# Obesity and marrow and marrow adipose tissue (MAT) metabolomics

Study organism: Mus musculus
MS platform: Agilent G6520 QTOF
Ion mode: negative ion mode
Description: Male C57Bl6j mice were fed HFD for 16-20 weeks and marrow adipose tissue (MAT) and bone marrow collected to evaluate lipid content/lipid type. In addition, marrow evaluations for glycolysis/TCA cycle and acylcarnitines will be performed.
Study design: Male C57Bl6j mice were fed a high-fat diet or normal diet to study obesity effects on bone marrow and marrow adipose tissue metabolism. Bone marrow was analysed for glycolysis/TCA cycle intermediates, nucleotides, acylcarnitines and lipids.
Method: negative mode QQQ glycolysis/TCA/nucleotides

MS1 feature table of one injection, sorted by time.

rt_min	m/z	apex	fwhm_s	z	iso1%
34.14	326.021	4.1e2	5	-	-
34.15	294.891	5.3e2	17	-	-
34.15	338.899	4.5e2	13	-	-
34.17	327.017	8.6e2	18	-	-
34.17	585.346	5.0e2	12	-	-
34.17	472.247	3.9e2	8	-	-
34.20	314.905	4.7e2	30	-	-
34.22	289.910	8.4e2	56	-	-
34.22	294.888	5.4e2	12	-	-
34.22	250.981	4.6e2	9	-	-
34.23	285.102	4.1e2	8	-	-
34.25	311.169	7.4e2	16	-	-
34.27	241.216	4.5e2	13	-	-
34.28	199.804	6.7e2	30	-	-
34.28	248.044	5.4e2	28	-	-
34.35	330.974	5.1e2	13	-	-
34.38	421.225	8.0e2	10	-	-
34.40	198.954	5.9e2	32	-	-
34.45	289.913	7.1e2	10	-	-
34.45	311.171	6.3e2	11	-	-
34.45	293.889	4.3e2	6	-	-
34.47	470.254	3.8e2	7	-	-
34.48	352.857	5.9e2	8	-	-
34.50	136.893	5.7e2	64	-	-
34.52	330.923	8.2e2	10	-	-
34.52	248.046	6.0e2	5	-	-
34.53	265.149	5.8e2	24	-	-
34.55	396.863	6.8e2	28	-	-
34.58	330.919	6.6e2	25	-	-
34.58	470.257	4.4e2	8	-	-
34.60	282.250	3.8e2	7	-	-
34.63	352.859	5.7e2	16	-	-
34.63	285.102	3.9e2	9	-	-
34.63	388.135	3.9e2	16	-	-
34.67	311.166	4.8e2	8	-	-
34.67	280.984	3.9e2	17	-	-
34.68	270.898	8.3e2	30	-	-
34.68	136.891	5.5e2	7	-	-
34.68	345.087	4.8e2	6	-	-
34.70	253.019	5.0e2	18	-	-
34.72	259.926	4.3e2	12	-	-
34.73	380.981	5.4e2	11	-	-
34.73	112.051	5.3e2	16	-	-
34.73	341.032	4.7e2	13	-	-
34.75	294.889	5.5e2	27	-	-
34.75	470.251	5.0e2	11	-	-
34.75	285.099	4.6e2	8	-	-
34.77	270.901	6.8e2	9	-	-
34.77	335.902	5.8e2	13	-	-
34.78	314.905	4.5e2	5	-	-
34.81	293.179	6.5e2	14	-	-
34.81	282.254	5.8e2	26	-	-
34.83	171.138	4.7e2	14	-	-
34.85	241.215	4.0e2	8	-	-
34.86	265.147	5.9e2	24	-	-
34.90	227.200	6.5e2	15	-	-
34.91	356.995	4.3e2	17	-	-
